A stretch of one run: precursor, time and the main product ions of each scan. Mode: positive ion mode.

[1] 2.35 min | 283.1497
(85.0992 | 27)
(105.0314 | 37)
(109.0645 | 38)
(179.0022 | 42)
(213.1750 | 31)
(215.0190 | 34)
(219.0952 | 33)
(244.0412 | 31)
(261.8922 | 32)
(263.1307 | 34)
(265.1056 | 29)
(265.1365 | 112)
(266.1369 | 65)
(269.0085 | 29)
(279.0762 | 39)
(281.1049 | 31)
(281.1336 | 133)
(283.1493 | 999)

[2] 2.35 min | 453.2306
(139.0409 | 83)
(207.0392 | 58)
(214.0936 | 54)
(241.1508 | 50)
(245.0613 | 45)
(252.0672 | 54)
(255.0879 | 54)
(265.0380 | 45)
(277.9763 | 61)
(286.0655 | 45)
(298.0929 | 52)
(313.0443 | 56)
(342.0872 | 54)
(359.0580 | 45)
(407.0557 | 49)
(435.2218 | 133)
(436.2206 | 56)
(453.2317 | 999)

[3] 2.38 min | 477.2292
(149.0616 | 40)
(155.0735 | 44)
(181.0544 | 67)
(235.0694 | 67)
(251.1281 | 75)
(284.0660 | 40)
(303.0591 | 48)
(317.1070 | 38)
(337.1000 | 437)
(339.0982 | 45)
(355.1010 | 53)
(394.1614 | 42)
(396.1028 | 52)
(407.4556 | 40)
(412.1216 | 46)
(419.1123 | 53)
(474.9304 | 41)
(477.2325 | 999)

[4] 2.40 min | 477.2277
(90.0773 | 50)
(133.0491 | 78)
(143.1075 | 42)
(155.0317 | 44)
(171.0133 | 51)
(224.0839 | 45)
(259.7813 | 44)
(267.1109 | 41)
(267.1449 | 41)
(290.0874 | 48)
(321.1277 | 57)
(337.1034 | 269)
(339.2014 | 75)
(351.0078 | 48)
(373.0947 | 50)
(411.0965 | 48)
(429.1482 | 66)
(477.2292 | 999)

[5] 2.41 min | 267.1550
(89.0585 | 31)
(98.9785 | 28)
(113.0614 | 36)
(125.1056 | 34)
(151.0521 | 51)
(155.0638 | 35)
(158.0452 | 39)
(171.0680 | 30)
(178.9966 | 62)
(184.0699 | 36)
(199.0724 | 38)
(239.0841 | 32)
(245.0323 | 39)
(248.0885 | 35)
(249.0986 | 30)
(250.1274 | 31)
(257.1162 | 36)
(267.1551 | 999)

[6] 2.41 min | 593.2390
(87.0413 | 64)
(194.0633 | 72)
(207.1461 | 55)
(212.9220 | 57)
(265.1430 | 70)
(281.1373 | 248)
(283.1507 | 469)
(285.1330 | 57)
(287.2324 | 57)
(305.0544 | 61)
(337.1012 | 252)
(365.9949 | 63)
(367.3845 | 68)
(409.1001 | 85)
(447.1848 | 101)
(526.9836 | 59)
(591.3367 | 72)
(593.2427 | 999)

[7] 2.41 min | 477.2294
(135.0779 | 28)
(163.0190 | 29)
(184.1077 | 31)
(215.0616 | 33)
(217.1465 | 37)
(225.0625 | 33)
(244.9844 | 30)
(260.1133 | 44)
(267.1512 | 38)
(272.9907 | 34)
(275.0187 | 29)
(305.1024 | 38)
(317.0655 | 28)
(337.1057 | 148)
(338.1134 | 79)
(399.0385 | 28)
(448.0734 | 32)
(477.2297 | 999)

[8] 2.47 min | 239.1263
(79.0576 | 90)
(99.0438 | 211)
(134.8988 | 71)
(136.0732 | 71)
(137.0402 | 96)
(151.0818 | 126)
(154.0309 | 101)
(163.0743 | 293)
(175.0698 | 123)
(180.8050 | 79)
(185.0981 | 77)
(197.9756 | 74)
(207.1003 | 82)
(213.1043 | 74)
(219.0935 | 82)
(226.9562 | 79)
(233.0735 | 112)
(239.1233 | 999)

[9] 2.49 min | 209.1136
(85.0525 | 59)
(99.0421 | 102)
(105.0340 | 49)
(107.0856 | 57)
(120.0797 | 57)
(121.0611 | 49)
(123.0804 | 102)
(133.1008 | 128)
(145.0239 | 51)
(151.1108 | 49)
(153.0921 | 55)
(162.0049 | 51)
(164.0651 | 110)
(178.1014 | 61)
(179.0408 | 61)
(191.1353 | 75)
(197.0402 | 65)
(209.1143 | 999)

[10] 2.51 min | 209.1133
(98.9537 | 45)
(105.0320 | 134)
(119.0873 | 32)
(120.0793 | 38)
(125.0887 | 38)
(135.0516 | 51)
(146.0410 | 45)
(147.0518 | 43)
(149.0563 | 267)
(161.0571 | 32)
(174.0339 | 52)
(191.1530 | 35)
(193.1128 | 49)
(196.0411 | 38)
(198.0562 | 56)
(199.0977 | 38)
(206.0826 | 33)
(209.1151 | 999)

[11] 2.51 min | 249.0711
(118.9187 | 65)
(129.0743 | 87)
(142.0735 | 79)
(154.0789 | 57)
(157.0613 | 71)
(170.0623 | 54)
(172.1362 | 68)
(175.0992 | 54)
(177.0036 | 57)
(203.0263 | 71)
(204.0982 | 87)
(213.1148 | 68)
(215.1090 | 93)
(217.0701 | 57)
(232.0910 | 57)
(238.0596 | 60)
(240.1028 | 60)
(249.0732 | 999)

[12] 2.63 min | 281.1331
(125.0976 | 61)
(127.0671 | 50)
(130.9776 | 56)
(139.0307 | 54)
(149.0618 | 63)
(166.1015 | 72)
(182.0562 | 68)
(189.0551 | 52)
(202.0848 | 70)
(211.0771 | 59)
(250.1486 | 59)
(251.0623 | 70)
(251.1197 | 93)
(252.0893 | 52)
(263.1600 | 113)
(263.2307 | 79)
(265.1453 | 138)
(281.1358 | 999)

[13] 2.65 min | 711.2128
(84.0804 | 90)
(181.0556 | 109)
(197.0904 | 90)
(337.1652 | 87)
(346.9884 | 87)
(365.1447 | 341)
(366.1419 | 139)
(367.1429 | 85)
(399.2233 | 142)
(409.0687 | 128)
(463.1238 | 136)
(491.9848 | 87)
(505.5412 | 85)
(549.1634 | 180)
(550.1662 | 126)
(555.6719 | 136)
(645.2914 | 90)
(711.2066 | 999)

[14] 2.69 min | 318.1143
(85.0235 | 77)
(98.9758 | 91)
(149.0574 | 999)
(150.0607 | 472)
(151.0646 | 129)
(155.0609 | 95)
(159.8817 | 119)
(181.0593 | 85)
(219.1010 | 83)
(223.0824 | 111)
(225.0802 | 79)
(239.0925 | 89)
(270.1911 | 83)
(287.1169 | 113)
(288.0998 | 75)
(305.0924 | 222)
(314.1050 | 282)
(316.1475 | 87)

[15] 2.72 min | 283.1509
(80.0222 | 103)
(105.0321 | 119)
(123.0402 | 434)
(160.0331 | 73)
(165.0906 | 155)
(167.0682 | 176)
(180.0709 | 86)
(181.0479 | 212)
(198.9956 | 78)
(211.0576 | 84)
(215.0208 | 88)
(224.1086 | 103)
(225.1101 | 86)
(234.0844 | 75)
(237.0306 | 151)
(251.1216 | 155)
(279.0641 | 98)
(283.1524 | 999)

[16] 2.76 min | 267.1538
(85.0697 | 21)
(99.0451 | 34)
(100.0373 | 21)
(105.0419 | 31)
(141.0723 | 24)
(145.0663 | 20)
(159.0776 | 35)
(161.0575 | 36)
(172.9588 | 24)
(173.0558 | 22)
(182.9527 | 21)
(185.0657 | 23)
(187.0761 | 30)
(234.0905 | 42)
(249.1130 | 243)
(250.1136 | 46)
(265.1409 | 53)
(267.1572 | 999)

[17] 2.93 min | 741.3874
(133.0908 | 14)
(181.0503 | 16)
(205.0820 | 14)
(303.0854 | 17)
(321.1844 | 16)
(364.9975 | 14)
(385.2002 | 16)
(394.1591 | 15)
(399.0558 | 14)
(413.1248 | 13)
(453.1513 | 23)
(479.1700 | 17)
(546.9426 | 16)
(547.1544 | 17)
(569.1303 | 19)
(680.1991 | 13)
(738.0991 | 14)
(741.3903 | 999)

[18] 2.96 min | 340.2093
(89.0584 | 402)
(105.0337 | 70)
(124.0806 | 72)
(133.0854 | 229)
(151.0379 | 35)
(153.0487 | 41)
(155.0950 | 76)
(163.0741 | 490)
(164.0679 | 35)
(168.1072 | 86)
(177.1076 | 116)
(199.1211 | 40)
(211.1117 | 37)
(215.0981 | 37)
(221.1156 | 40)
(307.1721 | 41)
(311.0342 | 38)
(338.1059 | 999)

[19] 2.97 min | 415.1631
(163.0213 | 54)
(173.0791 | 64)
(183.0326 | 55)
(189.0420 | 71)
(191.0520 | 57)
(209.0471 | 113)
(227.0621 | 159)
(233.0789 | 61)
(238.0779 | 55)
(245.0690 | 942)
(246.0713 | 83)
(263.0768 | 869)
(264.0819 | 80)
(279.0638 | 73)
(281.0894 | 95)
(382.2432 | 60)
(397.1950 | 60)
(415.1636 | 999)

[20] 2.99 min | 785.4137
(205.0432 | 24)
(219.1281 | 19)
(365.2016 | 24)
(379.1369 | 21)
(401.1240 | 20)
(445.1843 | 115)
(446.1796 | 28)
(451.0606 | 27)
(459.1827 | 23)
(473.1423 | 32)
(482.1361 | 29)
(544.7451 | 20)
(572.1312 | 20)
(573.3322 | 20)
(634.5707 | 20)
(658.1559 | 24)
(782.4634 | 32)
(785.4136 | 999)

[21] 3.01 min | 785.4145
(263.0248 | 80)
(276.9344 | 88)
(281.1059 | 93)
(295.1041 | 96)
(308.0822 | 93)
(362.9731 | 91)
(368.1273 | 93)
(417.1769 | 96)
(445.1841 | 96)
(469.2379 | 91)
(470.6737 | 80)
(473.1421 | 195)
(567.0912 | 147)
(570.3434 | 93)
(649.4011 | 83)
(714.1342 | 83)
(724.4697 | 83)
(785.4123 | 999)

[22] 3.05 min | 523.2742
(89.0582 | 133)
(133.0834 | 180)
(145.0144 | 56)
(181.0508 | 153)
(211.0696 | 66)
(217.1029 | 82)
(227.1311 | 63)
(283.0800 | 53)
(332.9556 | 63)
(365.1340 | 54)
(460.2640 | 54)
(505.2691 | 54)
(512.2777 | 130)
(512.7745 | 97)
(520.2700 | 474)
(520.7659 | 275)
(521.2552 | 168)
(523.2773 | 999)

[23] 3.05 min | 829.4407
(123.0810 | 40)
(186.0612 | 40)
(196.1069 | 57)
(227.0931 | 50)
(266.9640 | 47)
(293.0127 | 50)
(331.0560 | 49)
(384.1171 | 40)
(388.1111 | 42)
(403.1187 | 40)
(407.1071 | 43)
(448.6939 | 42)
(503.5746 | 42)
(517.1411 | 60)
(549.1979 | 47)
(660.6150 | 47)
(825.4796 | 83)
(829.4384 | 999)

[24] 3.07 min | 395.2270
(89.0586 | 999)
(131.0672 | 109)
(133.0835 | 706)
(144.0759 | 524)
(166.0875 | 586)
(175.1098 | 100)
(177.1073 | 130)
(178.1118 | 90)
(188.1010 | 204)
(201.1170 | 114)
(210.1138 | 136)
(221.1370 | 122)
(232.1346 | 236)
(276.1230 | 100)
(295.0838 | 119)
(337.1143 | 147)
(393.1917 | 141)
(395.2271 | 261)

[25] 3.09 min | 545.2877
(87.0412 | 53)
(89.0595 | 122)
(133.0842 | 185)
(173.0827 | 44)
(177.1069 | 45)
(181.0447 | 47)
(233.1143 | 78)
(335.1828 | 50)
(337.1046 | 530)
(338.0969 | 54)
(393.2031 | 81)
(437.2339 | 45)
(534.2908 | 134)
(534.7906 | 111)
(542.2776 | 385)
(542.7850 | 166)
(543.2834 | 105)
(545.2858 | 999)

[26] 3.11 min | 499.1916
(89.0584 | 72)
(126.0565 | 52)
(132.0981 | 50)
(151.0371 | 63)
(181.0516 | 139)
(199.0737 | 53)
(228.9992 | 49)
(299.1703 | 61)
(303.0879 | 52)
(317.0917 | 87)
(337.0932 | 66)
(338.1131 | 64)
(372.0812 | 58)
(439.1190 | 67)
(467.1806 | 52)
(497.1754 | 75)
(497.2557 | 57)
(499.1949 | 999)

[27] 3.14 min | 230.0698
(77.0356 | 21)
(105.0325 | 529)
(106.0353 | 66)
(145.0154 | 23)
(149.0585 | 143)
(150.0621 | 138)
(160.9902 | 58)
(163.0269 | 59)
(177.0468 | 17)
(179.0013 | 115)
(180.0036 | 16)
(181.0364 | 48)
(197.0113 | 180)
(207.0542 | 79)
(212.1002 | 34)
(215.0226 | 262)
(225.0649 | 53)
(230.0702 | 999)

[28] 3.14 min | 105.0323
(77.0371 | 103)
(95.0477 | 113)
(105.0326 | 999)

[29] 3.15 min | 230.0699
(95.0479 | 19)
(105.0325 | 612)
(106.0360 | 46)
(145.0165 | 29)
(149.0592 | 150)
(150.0626 | 91)
(160.9929 | 65)
(163.0270 | 60)
(179.0009 | 123)
(181.0377 | 46)
(197.0112 | 189)
(198.0134 | 20)
(207.0532 | 85)
(208.0576 | 18)
(212.0999 | 28)
(215.0220 | 238)
(225.0660 | 82)
(230.0699 | 999)

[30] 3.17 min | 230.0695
(95.0489 | 18)
(105.0322 | 394)
(106.0370 | 45)
(116.9995 | 18)
(145.0189 | 14)
(149.0602 | 55)
(150.0611 | 83)
(160.9906 | 52)
(163.0268 | 84)
(179.0007 | 69)
(181.0337 | 39)
(197.0113 | 192)
(211.0856 | 16)
(212.1004 | 23)
(215.0215 | 175)
(217.0188 | 12)
(225.0626 | 63)
(230.0707 | 999)

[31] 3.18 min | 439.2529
(80.0534 | 46)
(89.0578 | 221)
(124.0781 | 30)
(131.0721 | 28)
(133.0843 | 138)
(144.0779 | 77)
(149.0586 | 42)
(155.0954 | 28)
(166.0896 | 135)
(177.1114 | 68)
(178.9987 | 28)
(188.1011 | 74)
(210.1157 | 77)
(221.1387 | 63)
(233.0780 | 999)
(283.0266 | 56)
(334.0995 | 67)
(437.1233 | 56)

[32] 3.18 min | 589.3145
(89.0590 | 166)
(133.0856 | 61)
(177.1113 | 80)
(189.0409 | 35)
(233.0698 | 49)
(261.1328 | 42)
(277.0964 | 35)
(283.1788 | 34)
(287.1464 | 35)
(306.1670 | 35)
(421.1526 | 43)
(578.3243 | 159)
(578.8174 | 49)
(579.3251 | 55)
(586.3074 | 313)
(586.8067 | 212)
(587.3080 | 115)
(589.3142 | 999)

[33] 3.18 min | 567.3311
(87.0416 | 222)
(89.0586 | 999)
(111.0426 | 152)
(133.0854 | 675)
(133.1494 | 134)
(134.0901 | 213)
(177.1050 | 321)
(195.1228 | 272)
(219.1245 | 199)
(243.1257 | 193)
(253.0824 | 152)
(263.1299 | 166)
(271.0879 | 172)
(283.1740 | 199)
(327.1925 | 254)
(375.2013 | 327)
(564.2944 | 292)
(564.7899 | 149)

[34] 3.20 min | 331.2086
(105.0328 | 122)
(106.0380 | 42)
(123.0764 | 20)
(135.9977 | 21)
(149.0589 | 970)
(150.0606 | 44)
(183.0798 | 24)
(200.1026 | 22)
(207.0529 | 25)
(221.1263 | 32)
(226.0519 | 23)
(230.0488 | 41)
(230.0705 | 90)
(265.0166 | 26)
(295.2560 | 27)
(329.1621 | 21)
(329.1914 | 91)
(331.2074 | 999)

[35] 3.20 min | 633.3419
(89.0580 | 52)
(133.0852 | 84)
(181.0459 | 53)
(247.0858 | 54)
(261.1248 | 71)
(277.0963 | 53)
(325.0900 | 43)
(393.2055 | 37)
(396.9032 | 35)
(421.1499 | 194)
(422.1582 | 48)
(622.3466 | 199)
(622.8484 | 83)
(623.3336 | 78)
(630.3235 | 283)
(630.8322 | 234)
(631.3388 | 80)
(633.3408 | 999)

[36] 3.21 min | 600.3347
(89.0581 | 999)
(90.0645 | 126)
(133.0831 | 503)
(181.0458 | 172)
(261.1321 | 229)
(283.1743 | 126)
(303.0282 | 151)
(305.1643 | 231)
(371.2013 | 126)
(375.2026 | 170)
(407.0531 | 475)
(409.0463 | 200)
(437.2394 | 257)
(589.3466 | 190)
(597.8558 | 157)
(598.2847 | 149)
(598.3567 | 226)
(600.3340 | 385)

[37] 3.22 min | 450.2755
(80.0540 | 75)
(87.0418 | 63)
(89.0578 | 629)
(102.0656 | 107)
(131.0680 | 67)
(133.0843 | 999)
(146.0931 | 181)
(155.0963 | 300)
(177.1120 | 347)
(199.1235 | 182)
(211.1009 | 74)
(221.1391 | 405)
(239.1543 | 61)
(243.1527 | 76)
(243.2447 | 64)
(265.1668 | 58)
(282.0744 | 79)
(448.2339 | 68)

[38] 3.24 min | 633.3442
(89.0580 | 101)
(133.0858 | 108)
(177.1113 | 64)
(245.1331 | 27)
(251.0772 | 30)
(305.1588 | 34)
(393.2035 | 31)
(437.2408 | 36)
(481.2597 | 30)
(569.3093 | 25)
(622.3448 | 147)
(622.8406 | 88)
(623.3531 | 32)
(630.3316 | 276)
(630.8312 | 201)
(631.3357 | 93)
(631.8328 | 43)
(633.3386 | 999)

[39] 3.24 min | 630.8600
(89.0580 | 426)
(133.0853 | 546)
(177.1106 | 204)
(233.0737 | 119)
(277.0987 | 120)
(287.1481 | 111)
(305.1423 | 88)
(349.1830 | 119)
(375.2001 | 82)
(393.2084 | 141)
(437.2449 | 137)
(481.2667 | 96)
(608.3087 | 102)
(620.3702 | 178)
(622.3492 | 999)
(622.8430 | 607)
(623.3607 | 269)
(623.8474 | 90)

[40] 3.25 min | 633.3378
(87.0409 | 27)
(89.0568 | 108)
(133.0831 | 105)
(177.1114 | 49)
(195.1174 | 26)
(251.0780 | 25)
(261.1286 | 25)
(305.1557 | 34)
(349.1757 | 27)
(423.1356 | 31)
(437.2375 | 35)
(622.3455 | 234)
(622.8469 | 143)
(623.3498 | 51)
(630.3284 | 313)
(630.8357 | 276)
(631.3348 | 93)
(633.3400 | 999)

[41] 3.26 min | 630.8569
(87.0437 | 150)
(89.0585 | 727)
(133.0845 | 503)
(155.0701 | 154)
(177.1121 | 164)
(195.1231 | 122)
(217.1035 | 217)
(355.2043 | 138)
(393.2111 | 152)
(437.2357 | 195)
(438.2474 | 148)
(525.2865 | 132)
(611.3563 | 195)
(620.3616 | 164)
(622.3523 | 999)
(622.8442 | 381)
(623.3428 | 128)
(628.8771 | 199)

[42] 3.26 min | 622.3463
(87.0410 | 212)
(89.0588 | 531)
(133.0840 | 999)
(177.1148 | 298)
(217.1043 | 198)
(221.1435 | 187)
(261.1326 | 257)
(283.1742 | 232)
(303.1227 | 253)
(305.1405 | 260)
(349.1908 | 278)
(393.2059 | 337)
(437.2321 | 253)
(481.2631 | 253)
(503.2710 | 187)
(611.3635 | 257)
(619.8695 | 219)
(622.3522 | 780)

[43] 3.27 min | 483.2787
(89.0575 | 999)
(124.0827 | 89)
(133.0845 | 573)
(134.0871 | 94)
(144.0789 | 222)
(166.0900 | 521)
(175.0982 | 62)
(177.1087 | 191)
(188.1033 | 276)
(199.1156 | 55)
(210.1165 | 198)
(221.1363 | 186)
(243.1503 | 90)
(265.1665 | 89)
(277.0973 | 54)
(298.1707 | 74)
(373.1597 | 62)
(472.2972 | 138)

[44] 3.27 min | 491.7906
(89.0569 | 702)
(133.0858 | 751)
(144.0796 | 479)
(166.1028 | 211)
(177.1078 | 329)
(210.1133 | 463)
(232.1358 | 349)
(233.0750 | 203)
(279.1140 | 219)
(281.1187 | 203)
(329.1348 | 179)
(339.0863 | 166)
(345.1847 | 183)
(347.0107 | 175)
(377.1554 | 219)
(477.2220 | 199)
(483.2786 | 999)
(491.7867 | 443)

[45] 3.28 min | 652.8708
(89.0577 | 77)
(133.0842 | 68)
(177.1104 | 26)
(277.0975 | 24)
(283.1790 | 23)
(327.2016 | 23)
(331.1801 | 31)
(337.1043 | 999)
(338.1089 | 169)
(339.1099 | 28)
(349.1812 | 28)
(437.2357 | 32)
(633.8765 | 20)
(641.8810 | 23)
(644.3564 | 73)
(644.8618 | 72)
(645.3499 | 21)

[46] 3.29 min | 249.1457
(82.8954 | 76)
(82.9756 | 57)
(105.0313 | 86)
(132.0106 | 64)
(152.0146 | 47)
(156.1071 | 51)
(173.0103 | 78)
(176.0755 | 66)
(176.8645 | 82)
(180.9899 | 49)
(182.0591 | 53)
(187.0655 | 49)
(197.0132 | 90)
(201.9919 | 47)
(226.0074 | 47)
(230.0894 | 53)
(238.0125 | 68)
(249.1421 | 999)

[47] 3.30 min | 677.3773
(89.0585 | 346)
(133.0855 | 697)
(177.1095 | 141)
(207.0553 | 142)
(277.0941 | 107)
(331.1720 | 105)
(337.1088 | 702)
(338.1046 | 111)
(365.1379 | 825)
(366.1330 | 152)
(419.2294 | 107)
(666.3733 | 527)
(666.8768 | 447)
(667.3821 | 156)
(674.3568 | 999)
(674.8613 | 995)
(675.3621 | 570)
(675.8636 | 236)

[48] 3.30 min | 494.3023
(87.0427 | 274)
(89.0584 | 817)
(102.0664 | 171)
(117.0898 | 79)
(124.0806 | 164)
(133.0843 | 999)
(146.0937 | 114)
(155.0991 | 206)
(175.0988 | 79)
(177.1103 | 681)
(197.0130 | 110)
(199.1272 | 176)
(213.1414 | 82)
(221.0952 | 90)
(221.1388 | 266)
(243.1284 | 65)
(334.1008 | 89)
(343.1645 | 75)

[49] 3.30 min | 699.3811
(89.0584 | 219)
(133.0839 | 90)
(175.0930 | 88)
(197.0105 | 82)
(277.0968 | 77)
(316.9702 | 69)
(327.2010 | 111)
(437.2350 | 88)
(525.2843 | 72)
(526.2851 | 66)
(688.3850 | 105)
(688.8942 | 79)
(689.3817 | 79)
(696.3666 | 251)
(696.8838 | 235)
(697.1520 | 79)
(697.3801 | 156)
(699.3768 | 999)

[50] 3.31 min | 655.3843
(89.0570 | 462)
(99.0415 | 114)
(107.0632 | 104)
(133.0850 | 999)
(137.0586 | 102)
(153.0534 | 101)
(177.1123 | 419)
(221.1460 | 159)
(239.1484 | 180)
(337.1048 | 501)
(338.1093 | 514)
(339.1117 | 148)
(415.2672 | 109)
(644.3586 | 174)
(644.8646 | 144)
(652.3522 | 224)
(652.8483 | 287)
(653.3496 | 193)

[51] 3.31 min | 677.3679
(89.0573 | 107)
(133.0846 | 115)
(149.0611 | 53)
(177.1085 | 77)
(305.1589 | 42)
(337.1004 | 177)
(349.1801 | 65)
(365.1375 | 400)
(366.1417 | 76)
(481.2676 | 61)
(666.3723 | 148)
(666.8795 | 147)
(667.3755 | 50)
(674.3565 | 373)
(674.8588 | 303)
(675.3811 | 140)
(675.8528 | 78)
(677.3627 | 999)

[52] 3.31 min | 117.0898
(75.0436 | 163)
(87.0437 | 106)
(89.0573 | 310)
(99.0777 | 31)
(117.0897 | 999)

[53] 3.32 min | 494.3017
(80.0540 | 147)
(89.0584 | 893)
(124.0807 | 208)
(128.0617 | 107)
(133.0845 | 999)
(149.0573 | 94)
(163.0306 | 89)
(177.1105 | 390)
(199.1228 | 150)
(209.0676 | 89)
(221.1387 | 418)
(243.1533 | 259)
(298.1263 | 109)
(474.3560 | 91)
(475.3673 | 150)
(491.1338 | 91)
(491.2516 | 134)
(492.2308 | 101)

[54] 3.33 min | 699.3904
(89.0578 | 282)
(133.0852 | 336)
(177.1109 | 525)
(233.0780 | 81)
(239.1488 | 125)
(283.1709 | 80)
(525.2945 | 110)
(535.2810 | 88)
(619.0259 | 80)
(655.3834 | 86)
(688.3905 | 626)
(688.8863 | 301)
(689.3835 | 118)
(689.8874 | 95)
(696.3703 | 764)
(696.8790 | 999)
(697.3887 | 661)
(697.8846 | 298)

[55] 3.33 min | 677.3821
(87.0423 | 118)
(89.0599 | 287)
(133.0850 | 716)
(163.0744 | 107)
(177.1099 | 191)
(199.0891 | 116)
(239.1411 | 101)
(327.2020 | 123)
(337.1021 | 343)
(365.1348 | 999)
(366.1411 | 222)
(371.2181 | 82)
(375.2012 | 114)
(666.3659 | 220)
(666.8687 | 220)
(674.3516 | 259)
(674.8672 | 266)
(675.3821 | 171)

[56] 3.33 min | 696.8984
(89.0582 | 298)
(133.0850 | 510)
(177.1116 | 346)
(277.0999 | 129)
(349.1827 | 136)
(350.1861 | 99)
(365.1259 | 126)
(381.1083 | 104)
(525.2769 | 184)
(674.3596 | 157)
(677.3911 | 167)
(677.8975 | 108)
(685.9155 | 217)
(686.4067 | 224)
(688.3929 | 628)
(688.8843 | 240)
(689.4081 | 114)
(696.8882 | 999)

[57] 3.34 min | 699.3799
(89.0562 | 49)
(133.0847 | 89)
(177.1061 | 39)
(207.0618 | 22)
(221.1349 | 23)
(261.1297 | 27)
(305.1586 | 21)
(337.0997 | 23)
(437.2383 | 25)
(481.2494 | 25)
(688.3868 | 186)
(688.8943 | 94)
(689.3913 | 86)
(689.8832 | 29)
(696.3672 | 219)
(696.8825 | 255)
(697.3936 | 148)
(699.3804 | 999)

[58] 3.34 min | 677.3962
(89.0577 | 384)
(133.0862 | 278)
(163.0746 | 60)
(177.1088 | 166)
(181.0506 | 62)
(195.1233 | 66)
(221.1379 | 124)
(239.1414 | 55)
(261.1274 | 55)
(337.1041 | 590)
(338.1076 | 82)
(365.1348 | 999)
(366.1374 | 199)
(371.2280 | 123)
(415.2462 | 68)
(666.3663 | 121)
(674.3503 | 77)
(674.8645 | 74)

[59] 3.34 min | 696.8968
(89.0574 | 892)
(90.0620 | 254)
(133.0841 | 635)
(191.0658 | 168)
(217.1052 | 151)
(269.0559 | 178)
(327.1984 | 165)
(375.2124 | 199)
(383.1760 | 178)
(393.2174 | 168)
(437.2396 | 333)
(481.2564 | 353)
(525.2784 | 312)
(556.2402 | 154)
(688.3824 | 999)
(688.8840 | 896)
(689.3836 | 175)
(694.4280 | 213)

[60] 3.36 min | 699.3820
(87.0416 | 64)
(89.0579 | 384)
(133.0846 | 384)
(134.0907 | 55)
(155.0715 | 62)
(177.1060 | 88)
(178.1113 | 59)
(221.1230 | 56)
(243.1264 | 58)
(283.1777 | 73)
(376.2010 | 55)
(688.3863 | 155)
(688.8857 | 195)
(689.3860 | 75)
(696.3681 | 237)
(696.8940 | 223)
(697.3926 | 175)
(699.3786 | 999)

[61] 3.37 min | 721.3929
(89.0581 | 44)
(133.0858 | 149)
(177.1133 | 28)
(181.0511 | 41)
(221.1355 | 33)
(349.1818 | 30)
(393.2090 | 38)
(437.2336 | 31)
(481.2780 | 49)
(526.2864 | 29)
(569.3156 | 32)
(710.4038 | 132)
(710.9016 | 154)
(711.4100 | 58)
(718.3832 | 244)
(718.9049 | 289)
(719.4155 | 153)
(721.3895 | 999)

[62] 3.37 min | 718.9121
(89.0583 | 321)
(133.0846 | 338)
(177.1044 | 136)
(181.0519 | 160)
(207.0532 | 155)
(261.1352 | 146)
(375.2062 | 143)
(481.2615 | 173)
(525.2869 | 183)
(707.9291 | 393)
(708.4160 | 125)
(708.9374 | 116)
(710.4017 | 615)
(710.9103 | 398)
(711.3366 | 104)
(711.4100 | 317)
(716.9482 | 183)
(718.9161 | 999)

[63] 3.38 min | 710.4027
(89.0578 | 149)
(125.0608 | 145)
(133.0841 | 673)
(177.1120 | 307)
(276.1843 | 149)
(365.1337 | 999)
(366.1323 | 268)
(395.2201 | 158)
(399.0640 | 155)
(432.0587 | 175)
(437.2413 | 359)
(481.2617 | 155)
(569.3109 | 188)
(592.8605 | 145)
(700.9229 | 158)
(707.2278 | 149)
(707.9175 | 217)
(710.3941 | 423)

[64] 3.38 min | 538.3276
(87.0426 | 149)
(89.0586 | 514)
(102.0690 | 68)
(124.0794 | 207)
(131.0696 | 83)
(133.0831 | 999)
(134.0854 | 90)
(155.0998 | 241)
(164.1029 | 136)
(177.1107 | 789)
(199.1258 | 134)
(221.1371 | 217)
(233.0728 | 62)
(243.1519 | 94)
(265.1624 | 204)
(325.1252 | 68)
(337.1043 | 118)
(535.3025 | 91)

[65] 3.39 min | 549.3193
(89.0582 | 288)
(122.0619 | 49)
(133.0855 | 247)
(134.0872 | 33)
(144.0777 | 79)
(166.0900 | 122)
(177.1100 | 78)
(188.1041 | 80)
(199.1225 | 31)
(210.1142 | 68)
(221.1416 | 75)
(232.1265 | 69)
(233.0770 | 190)
(234.0803 | 32)
(254.1503 | 68)
(325.1079 | 31)
(337.1046 | 999)
(338.1048 | 182)

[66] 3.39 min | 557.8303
(87.0413 | 158)
(89.0579 | 536)
(133.0828 | 999)
(166.0889 | 422)
(177.1142 | 264)
(210.1158 | 338)
(221.1432 | 422)
(232.1325 | 279)
(251.0769 | 206)
(254.1424 | 187)
(272.8624 | 154)
(277.0902 | 195)
(347.0239 | 158)
(534.1506 | 169)
(549.2908 | 187)
(549.3290 | 529)
(549.8169 | 176)
(557.8355 | 400)

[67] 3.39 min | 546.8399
(89.0591 | 90)
(133.0850 | 127)
(144.0761 | 33)
(155.0982 | 30)
(165.1250 | 26)
(166.0899 | 93)
(177.1108 | 50)
(188.1083 | 28)
(190.0893 | 24)
(210.1126 | 52)
(232.1215 | 26)
(233.0812 | 135)
(254.1449 | 28)
(265.1628 | 29)
(337.1032 | 999)
(338.1076 | 133)
(339.1074 | 41)
(527.0027 | 27)

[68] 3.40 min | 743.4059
(89.0575 | 103)
(133.0854 | 82)
(175.0985 | 30)
(337.1158 | 54)
(393.2065 | 51)
(403.6842 | 34)
(437.2410 | 41)
(517.2817 | 32)
(526.2876 | 31)
(732.4102 | 281)
(732.9092 | 94)
(733.4094 | 51)
(740.3924 | 267)
(740.8093 | 39)
(740.9142 | 298)
(741.4225 | 311)
(741.8569 | 33)
(743.4047 | 999)

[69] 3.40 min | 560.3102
(88.0446 | 86)
(89.0585 | 999)
(124.0807 | 104)
(133.0857 | 392)
(177.1145 | 500)
(205.0482 | 106)
(221.1399 | 307)
(232.1309 | 88)
(243.1482 | 115)
(249.1425 | 90)
(267.0547 | 90)
(276.1592 | 97)
(337.1048 | 379)
(365.0370 | 104)
(537.6730 | 90)
(557.3016 | 171)
(558.3392 | 99)
(560.3060 | 629)

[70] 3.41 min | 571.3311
(87.0414 | 124)
(89.0584 | 641)
(102.0654 | 112)
(133.0840 | 756)
(144.0750 | 205)
(166.0906 | 249)
(177.1114 | 704)
(181.0541 | 112)
(210.1141 | 270)
(232.1275 | 236)
(243.0888 | 122)
(243.1408 | 93)
(254.1423 | 462)
(261.0975 | 114)
(298.1729 | 91)
(310.1873 | 107)
(337.1046 | 186)
(365.1349 | 999)

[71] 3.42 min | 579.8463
(89.0582 | 999)
(133.0861 | 758)
(144.0755 | 361)
(177.1124 | 421)
(179.0020 | 341)
(210.1185 | 518)
(234.8163 | 217)
(254.1447 | 357)
(267.1555 | 309)
(268.0799 | 309)
(337.1031 | 574)
(338.1110 | 237)
(523.2559 | 249)
(568.8679 | 317)
(569.3535 | 285)
(571.3214 | 441)
(571.8383 | 570)
(577.3667 | 401)

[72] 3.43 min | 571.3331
(89.0585 | 391)
(104.1031 | 148)
(130.0474 | 114)
(133.0846 | 288)
(155.1058 | 182)
(163.0760 | 151)
(166.0880 | 108)
(177.1097 | 238)
(184.0742 | 193)
(232.1349 | 285)
(254.1394 | 193)
(265.1590 | 174)
(320.1801 | 130)
(337.1055 | 391)
(339.1155 | 106)
(365.1370 | 999)
(425.1967 | 132)
(571.3281 | 140)

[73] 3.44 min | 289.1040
(94.0691 | 37)
(108.0788 | 40)
(109.0980 | 34)
(123.1134 | 42)
(135.0817 | 46)
(136.0509 | 52)
(137.0954 | 51)
(139.9663 | 35)
(156.1193 | 40)
(166.0822 | 35)
(181.0153 | 35)
(182.0821 | 48)
(193.0553 | 60)
(197.0127 | 45)
(207.0933 | 42)
(215.0296 | 37)
(231.0606 | 221)
(289.1019 | 999)

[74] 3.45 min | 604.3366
(89.0578 | 76)
(133.0830 | 83)
(144.0763 | 38)
(166.0925 | 36)
(177.1143 | 65)
(188.1025 | 45)
(254.1462 | 54)
(289.1070 | 151)
(290.1057 | 46)
(298.1680 | 35)
(337.1006 | 97)
(365.1336 | 64)
(593.3506 | 54)
(593.8453 | 51)
(601.3234 | 47)
(601.8540 | 126)
(602.3626 | 92)
(604.3375 | 999)

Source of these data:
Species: Homo sapiens
MS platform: maXis
Material: feces
Title: Danone fermentation study
Keywords: fecal, fermentation, fermented foods
